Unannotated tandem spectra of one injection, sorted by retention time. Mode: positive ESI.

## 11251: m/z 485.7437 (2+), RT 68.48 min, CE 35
{841.4512, 9}
{823.5869, 37}
{822.8535, 3}
{694.4517, 2}
{676.5427, 4}
{663.3943, 4}
{477.7702, 3}
{476.7726, 100}
{468.5428, 9}
{467.3664, 14}
{455.3378, 3}
{449.4611, 3}
{442.2607, 5}
{439.3428, 5}
{427.3120, 2}
{412.2106, 3}
{403.4012, 7}
{380.1615, 3}
{322.3514, 2}
{308.2079, 11}

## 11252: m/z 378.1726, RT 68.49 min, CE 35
{361.1365, 2}
{360.3080, 37}
{359.2993, 100}
{350.2224, 28}
{334.3143, 3}
{332.3560, 16}
{322.3479, 2}
{316.2960, 3}
{308.2444, 21}
{306.2464, 3}
{304.1063, 5}
{291.1548, 32}
{289.2370, 4}
{282.2797, 11}
{278.1442, 2}
{257.0965, 4}
{223.9976, 2}
{208.0911, 16}
{122.0059, 2}

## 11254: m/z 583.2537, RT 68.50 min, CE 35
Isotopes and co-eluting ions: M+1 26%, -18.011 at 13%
{566.4738, 6}
{565.4077, 22}
{564.3940, 5}
{539.3781, 5}
{538.3408, 2}
{523.4133, 3}
{510.4156, 4}
{509.4547, 3}
{299.3319, 10}
{297.1982, 100}
{269.2604, 5}
{237.1866, 3}
{209.1203, 3}

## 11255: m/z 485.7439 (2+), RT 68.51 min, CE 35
{841.3017, 6}
{823.4636, 45}
{694.3137, 2}
{663.1366, 4}
{645.1772, 3}
{476.8245, 100}
{468.3792, 2}
{467.4699, 13}
{457.3454, 3}
{449.4659, 2}
{448.8551, 2}
{442.3576, 4}
{439.2273, 4}
{403.4275, 9}
{394.4081, 4}
{389.1908, 2}
{308.1696, 9}

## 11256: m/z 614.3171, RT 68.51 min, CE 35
{603.3583, 9}
{601.7716, 11}
{599.7486, 14}
{597.3837, 20}
{596.4285, 100}
{595.4180, 83}
{585.8231, 25}
{582.5493, 13}
{581.4625, 34}
{570.5420, 21}
{567.2430, 9}
{564.2838, 9}
{553.6292, 19}
{551.1747, 12}
{549.8543, 10}
{541.5961, 14}
{540.2058, 29}
{534.7938, 13}
{533.5962, 18}
{531.8530, 11}
{525.5278, 11}
{483.4101, 11}
{467.5093, 19}
{463.6807, 14}
{460.2998, 18}
{453.4356, 9}
{417.3092, 47}
{416.3781, 10}
{411.1650, 8}
{399.3376, 25}
{369.1741, 9}
{363.3334, 11}
{352.2286, 9}
{341.2958, 14}
{281.2247, 9}
{245.0343, 11}

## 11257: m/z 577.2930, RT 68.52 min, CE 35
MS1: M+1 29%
{561.4118, 6}
{560.3518, 23}
{559.3415, 14}
{542.2841, 5}
{514.3151, 5}
{509.2505, 5}
{503.0370, 4}
{449.3421, 20}
{448.2469, 95}
{431.3279, 4}
{402.2786, 5}
{385.3085, 4}
{380.3317, 5}
{360.3441, 21}
{359.2391, 100}
{328.2704, 3}
{327.2982, 4}
{326.3571, 6}
{310.2441, 5}
{296.1578, 4}
{277.2159, 3}
{263.2079, 4}
{256.0385, 10}
{249.0888, 7}
{235.0633, 6}
{223.1159, 5}
{221.0684, 5}
{217.1736, 17}
{210.1549, 3}
{209.0297, 22}
{207.0203, 3}
{195.0987, 5}
{193.0450, 4}
{191.1532, 4}
{177.0378, 7}
{168.9640, 4}

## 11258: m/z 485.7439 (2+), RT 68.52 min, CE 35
{841.4832, 5}
{824.5190, 9}
{823.3967, 27}
{663.4493, 5}
{645.2969, 2}
{477.9768, 4}
{476.8565, 100}
{468.4359, 2}
{467.7156, 5}
{442.2272, 2}
{412.3274, 3}
{403.3816, 5}
{308.1811, 8}

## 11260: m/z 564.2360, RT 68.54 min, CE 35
{554.8927, 3}
{547.2999, 3}
{546.2651, 60}
{520.3462, 100}
{518.3655, 2}
{504.4598, 3}
{502.3834, 6}
{500.1102, 2}
{489.1282, 43}
{487.3907, 3}
{471.2357, 3}
{461.3999, 9}
{445.3891, 8}
{443.3529, 4}
{435.1944, 5}
{426.8925, 2}
{418.2967, 2}
{417.3011, 32}
{386.3154, 3}
{385.3632, 3}
{291.2024, 2}
{290.1213, 5}
{289.2151, 3}
{276.1929, 2}
{274.1521, 2}
{241.1320, 2}

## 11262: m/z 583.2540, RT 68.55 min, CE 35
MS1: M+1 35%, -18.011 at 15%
{566.4028, 10}
{565.3951, 17}
{540.4772, 2}
{539.4446, 4}
{510.3925, 3}
{300.3189, 2}
{299.2143, 10}
{298.2455, 17}
{297.1713, 100}
{269.1980, 5}
{237.1710, 2}
{209.0033, 2}

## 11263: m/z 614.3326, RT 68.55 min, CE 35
{604.4185, 9}
{599.2793, 10}
{597.1098, 12}
{596.3340, 100}
{595.5040, 54}
{581.5308, 40}
{579.4802, 18}
{578.4861, 13}
{575.7443, 7}
{569.6288, 8}
{564.2044, 21}
{561.1594, 11}
{555.4372, 17}
{554.5008, 12}
{547.2939, 7}
{545.9633, 7}
{533.3915, 22}
{527.5848, 10}
{524.3987, 8}
{511.3413, 14}
{492.3502, 7}
{483.3010, 17}
{467.2871, 18}
{465.2536, 15}
{460.5175, 9}
{459.4182, 8}
{454.2102, 8}
{453.3420, 9}
{452.2645, 12}
{434.3643, 11}
{417.2028, 89}
{401.9976, 11}
{399.2825, 8}
{393.2335, 9}
{325.3434, 8}
{183.1414, 7}

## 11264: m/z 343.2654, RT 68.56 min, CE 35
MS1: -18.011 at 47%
{326.2671, 4}
{325.2388, 100}
{307.3465, 3}
{233.2315, 5}
{205.0914, 6}

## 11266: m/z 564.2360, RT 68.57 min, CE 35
{546.4286, 61}
{545.3159, 4}
{528.2968, 3}
{526.9348, 3}
{520.3359, 100}
{502.3725, 2}
{499.8320, 4}
{489.3724, 36}
{488.3768, 5}
{471.3870, 3}
{461.2950, 7}
{445.4442, 7}
{443.3907, 4}
{435.3425, 8}
{418.2047, 2}
{417.2714, 41}
{386.3738, 4}
{342.3521, 2}
{332.3523, 2}
{314.2726, 2}
{291.1484, 2}
{290.2061, 3}

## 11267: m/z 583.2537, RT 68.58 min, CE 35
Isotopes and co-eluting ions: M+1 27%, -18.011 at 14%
{566.3565, 9}
{565.4117, 17}
{540.4533, 2}
{539.3976, 6}
{510.3627, 3}
{299.1948, 12}
{298.1785, 20}
{297.1190, 100}
{269.1560, 5}
{237.1112, 2}
{209.0252, 3}

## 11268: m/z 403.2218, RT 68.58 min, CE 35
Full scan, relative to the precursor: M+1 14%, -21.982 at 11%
{386.3245, 100}
{385.2248, 45}
{375.3411, 35}
{368.3709, 25}
{359.3312, 3}
{358.2404, 12}
{357.2663, 12}
{347.2223, 4}
{342.3314, 7}
{340.3144, 11}
{328.8493, 2}
{312.3105, 3}
{293.0908, 2}
{287.2510, 3}
{276.1725, 3}
{274.2075, 30}
{273.2916, 2}
{272.3134, 2}
{257.2510, 4}
{246.1689, 2}
{242.1653, 2}
{234.1176, 9}
{233.1763, 3}
{231.2113, 3}
{225.1255, 20}
{215.0760, 3}
{213.0913, 2}
{211.1246, 31}
{209.1903, 5}
{197.0767, 3}
{196.1165, 3}
{191.1288, 4}
{180.1215, 4}
{173.1065, 2}
{165.1254, 4}
{129.9238, 5}

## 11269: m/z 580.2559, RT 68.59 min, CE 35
{563.3252, 22}
{562.3489, 100}
{561.4644, 19}
{544.2747, 9}
{535.4400, 8}
{534.4736, 12}
{520.2824, 6}
{519.2033, 8}
{506.8287, 4}
{451.3386, 12}
{450.2905, 22}
{434.4178, 11}
{433.3441, 50}
{432.6714, 5}
{427.2331, 11}
{411.2706, 19}
{410.2485, 11}
{409.2290, 4}
{405.3500, 6}
{404.4057, 10}
{394.2189, 6}
{392.1855, 6}
{386.2658, 6}
{385.2198, 28}
{383.1930, 5}
{373.8619, 5}
{368.1773, 10}
{366.1112, 7}
{364.3000, 5}
{361.3436, 9}
{356.1785, 7}
{348.3083, 5}
{322.2085, 5}
{300.1038, 20}
{282.1274, 4}
{281.1132, 7}

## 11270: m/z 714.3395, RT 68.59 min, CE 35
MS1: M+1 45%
{697.4147, 6}
{696.5182, 8}
{586.1094, 6}
{585.0686, 13}
{568.3259, 3}
{567.2888, 12}
{408.3654, 6}
{407.3802, 9}
{403.2947, 5}
{309.1375, 10}
{308.0928, 100}
{233.1655, 5}

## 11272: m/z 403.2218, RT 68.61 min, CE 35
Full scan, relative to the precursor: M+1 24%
{393.6861, 3}
{386.3427, 100}
{385.3178, 32}
{375.2961, 29}
{368.2380, 18}
{367.3603, 5}
{359.4175, 2}
{358.3997, 6}
{357.4004, 13}
{347.3356, 3}
{342.3646, 3}
{340.2870, 10}
{287.0740, 2}
{276.2396, 3}
{274.2124, 26}
{257.2070, 4}
{234.1147, 7}
{233.2089, 2}
{232.1450, 2}
{231.1760, 3}
{225.1450, 16}
{211.1273, 25}
{209.1100, 5}
{195.8883, 4}
{191.1351, 3}
{180.0587, 3}
{129.9888, 3}

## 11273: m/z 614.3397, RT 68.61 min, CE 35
{602.4634, 8}
{597.4314, 24}
{596.4495, 100}
{595.4299, 55}
{585.3478, 20}
{583.5618, 10}
{582.5461, 18}
{581.4294, 57}
{578.6306, 13}
{577.2205, 17}
{568.0917, 11}
{564.5538, 7}
{560.0942, 11}
{555.3221, 9}
{554.0067, 8}
{540.6890, 8}
{539.3136, 19}
{538.5826, 7}
{533.5150, 13}
{509.3235, 11}
{485.4177, 20}
{484.3568, 8}
{483.3328, 10}
{481.5466, 11}
{453.7318, 10}
{452.3804, 8}
{450.2659, 9}
{423.5069, 11}
{419.4505, 7}
{417.2248, 63}
{401.7196, 7}
{399.3265, 8}
{364.2900, 8}
{307.8311, 9}
{270.3099, 7}
{263.0001, 8}

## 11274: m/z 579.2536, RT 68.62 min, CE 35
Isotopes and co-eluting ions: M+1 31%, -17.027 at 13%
{563.3191, 24}
{562.3201, 100}
{561.4802, 25}
{544.3616, 8}
{535.4874, 10}
{534.3500, 12}
{533.3923, 4}
{520.5623, 5}
{519.4618, 11}
{451.2636, 8}
{450.2686, 21}
{434.2924, 12}
{433.2391, 52}
{427.2323, 8}
{412.3519, 5}
{411.2797, 26}
{410.1655, 9}
{409.2409, 4}
{405.3679, 5}
{404.2989, 11}
{394.1382, 6}
{392.2741, 6}
{387.2723, 5}
{386.3385, 7}
{385.2935, 26}
{383.2054, 4}
{374.1066, 4}
{369.2205, 4}
{368.2377, 13}
{366.1609, 8}
{365.1358, 4}
{364.2228, 6}
{361.2784, 5}
{348.2677, 4}
{300.0998, 25}
{281.1849, 10}

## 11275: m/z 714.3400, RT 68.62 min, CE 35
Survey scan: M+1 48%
{697.4897, 5}
{696.3487, 9}
{586.2443, 6}
{585.1972, 15}
{568.3736, 4}
{567.4293, 8}
{408.4207, 5}
{407.3824, 11}
{403.3376, 4}
{309.1215, 9}
{308.1481, 100}
{233.1240, 2}

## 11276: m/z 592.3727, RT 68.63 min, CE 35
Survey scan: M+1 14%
{574.3271, 4}
{561.4874, 15}
{560.4926, 100}
{542.4239, 6}
{421.4133, 2}
{384.3619, 9}
{345.3844, 16}
{315.1586, 4}
{313.3329, 4}
{248.2979, 5}
{177.0726, 12}

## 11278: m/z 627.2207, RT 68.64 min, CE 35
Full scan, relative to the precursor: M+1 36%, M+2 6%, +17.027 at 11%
{617.5073, 7}
{611.2618, 8}
{609.3246, 44}
{608.2803, 31}
{599.4833, 12}
{598.5197, 11}
{594.4312, 7}
{593.2170, 23}
{582.3423, 6}
{581.4133, 25}
{567.2990, 8}
{564.4573, 6}
{562.1503, 6}
{538.3727, 7}
{536.2213, 12}
{527.5007, 5}
{511.3727, 6}
{506.7527, 5}
{505.7382, 12}
{497.3896, 11}
{495.2983, 10}
{492.4651, 6}
{489.0966, 18}
{488.4845, 29}
{479.3452, 15}
{461.1131, 61}
{460.2612, 7}
{443.2689, 100}
{417.4062, 6}
{416.2209, 9}
{386.0938, 5}
{349.1730, 5}
{332.2307, 5}
{301.3646, 5}
{245.2785, 7}
{234.0336, 7}

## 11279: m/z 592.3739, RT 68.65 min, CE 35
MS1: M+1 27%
{574.4371, 4}
{561.4515, 9}
{560.5289, 100}
{542.4218, 10}
{384.3461, 7}
{367.3438, 8}
{345.2880, 13}
{315.2748, 4}
{313.3017, 3}
{312.3631, 4}
{248.2740, 4}
{177.1279, 8}

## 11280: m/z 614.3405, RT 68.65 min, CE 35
{598.7498, 12}
{597.3005, 14}
{596.3398, 100}
{595.2970, 55}
{593.6550, 10}
{585.5677, 24}
{582.4024, 41}
{581.5681, 46}
{580.8217, 16}
{579.2004, 18}
{578.5468, 10}
{577.6151, 11}
{576.8301, 9}
{570.3987, 11}
{569.2134, 8}
{567.5257, 8}
{556.5521, 9}
{554.2565, 10}
{534.6537, 8}
{533.2831, 17}
{525.6806, 8}
{513.4827, 10}
{485.3304, 10}
{467.5424, 11}
{452.3742, 9}
{441.4039, 9}
{435.3503, 9}
{417.3384, 76}
{401.8493, 14}
{399.1849, 20}
{356.1846, 10}
{353.3184, 10}
{341.1565, 12}
{295.2198, 11}
{293.2295, 8}
{245.2639, 8}

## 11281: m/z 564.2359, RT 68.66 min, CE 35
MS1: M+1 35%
{556.4391, 3}
{548.2962, 2}
{547.3423, 48}
{546.3649, 81}
{529.4780, 2}
{528.4279, 4}
{526.7780, 2}
{521.4256, 46}
{520.2864, 100}
{503.4521, 4}
{502.2379, 6}
{501.0573, 4}
{499.9055, 4}
{491.8770, 3}
{490.2939, 23}
{489.2736, 47}
{462.2021, 5}
{461.3172, 9}
{446.4380, 5}
{445.3780, 6}
{443.3741, 4}
{436.2210, 3}
{435.3160, 7}
{433.0884, 20}
{418.3026, 27}
{417.2542, 54}
{387.2922, 2}
{386.2401, 5}
{371.2040, 5}
{358.3790, 3}
{350.1851, 4}
{332.3497, 2}
{314.2385, 5}
{289.2240, 3}
{271.1572, 39}
{241.2473, 2}

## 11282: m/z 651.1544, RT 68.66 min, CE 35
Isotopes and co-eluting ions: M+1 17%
{633.4765, 9}
{632.3567, 28}
{586.2311, 2}
{565.2596, 5}
{549.2990, 2}
{530.2914, 5}
{529.4571, 4}
{519.2386, 65}
{503.3937, 6}
{474.9719, 4}
{433.1385, 7}
{403.1542, 2}
{392.2907, 2}
{271.1351, 100}
{184.0651, 7}

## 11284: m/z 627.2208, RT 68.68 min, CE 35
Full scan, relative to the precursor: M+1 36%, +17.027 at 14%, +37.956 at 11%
{609.3536, 63}
{608.5785, 54}
{602.0969, 13}
{599.2090, 11}
{598.4567, 22}
{594.6576, 11}
{590.3369, 11}
{587.4662, 11}
{582.5349, 23}
{581.3458, 10}
{567.4691, 10}
{566.7026, 18}
{564.5638, 9}
{563.9615, 15}
{562.6473, 22}
{553.5989, 15}
{529.3568, 15}
{522.5090, 11}
{506.1439, 12}
{497.1417, 14}
{488.6818, 100}
{487.5723, 14}
{480.3872, 24}
{479.3622, 20}
{464.0295, 24}
{461.2470, 68}
{459.8651, 15}
{451.3865, 12}
{443.3101, 97}
{386.1544, 15}
{381.1676, 10}
{368.3087, 16}
{329.3050, 15}
{314.1898, 9}
{305.2738, 9}
{303.3781, 14}

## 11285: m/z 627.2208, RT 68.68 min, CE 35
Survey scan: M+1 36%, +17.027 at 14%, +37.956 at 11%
{618.3295, 18}
{611.2965, 19}
{610.4035, 83}
{609.2818, 100}
{596.2117, 25}
{595.4581, 55}
{593.3342, 15}
{592.0960, 32}
{584.4224, 21}
{582.3279, 17}
{581.4639, 36}
{579.9049, 13}
{566.7057, 18}
{565.5923, 18}
{564.3192, 20}
{554.3822, 16}
{545.5438, 18}
{513.3762, 14}
{506.6570, 16}
{488.7484, 74}
{481.3071, 38}
{480.5647, 15}
{479.8573, 18}
{467.3777, 15}
{462.0602, 31}
{461.2299, 88}
{458.4763, 13}
{456.7465, 13}
{444.2531, 35}
{443.2512, 82}
{429.1246, 12}
{393.2272, 27}
{385.8711, 18}
{349.4335, 13}
{333.2610, 16}
{255.2824, 15}

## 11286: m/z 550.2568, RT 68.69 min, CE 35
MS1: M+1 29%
{532.2868, 13}
{531.3256, 4}
{475.4042, 14}
{421.2147, 21}
{403.3073, 100}
{308.1632, 6}
{277.1733, 67}
{274.1525, 25}
{199.1677, 3}
{178.9819, 2}

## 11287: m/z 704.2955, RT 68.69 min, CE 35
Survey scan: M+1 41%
{687.0673, 3}
{686.2047, 100}
{668.3258, 3}
{666.2249, 3}
{601.6208, 6}
{599.1494, 8}
{588.1782, 3}
{519.3897, 51}
{501.4312, 43}
{460.2300, 3}
{412.3625, 26}
{361.8368, 5}
{359.0495, 2}
{325.1862, 11}
{318.1973, 6}
{261.1318, 3}
{227.1793, 11}

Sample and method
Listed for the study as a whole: Petroselinum crispum, blank sample
MS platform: LTQ-FT (Thermo Fisher Scientific)
Sample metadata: treatment: cultivation shelf grown; tissue: root; organism: Petroselinum crispum; cultivar: Paramount
Title: LC-MS analysis of parsley
Accession: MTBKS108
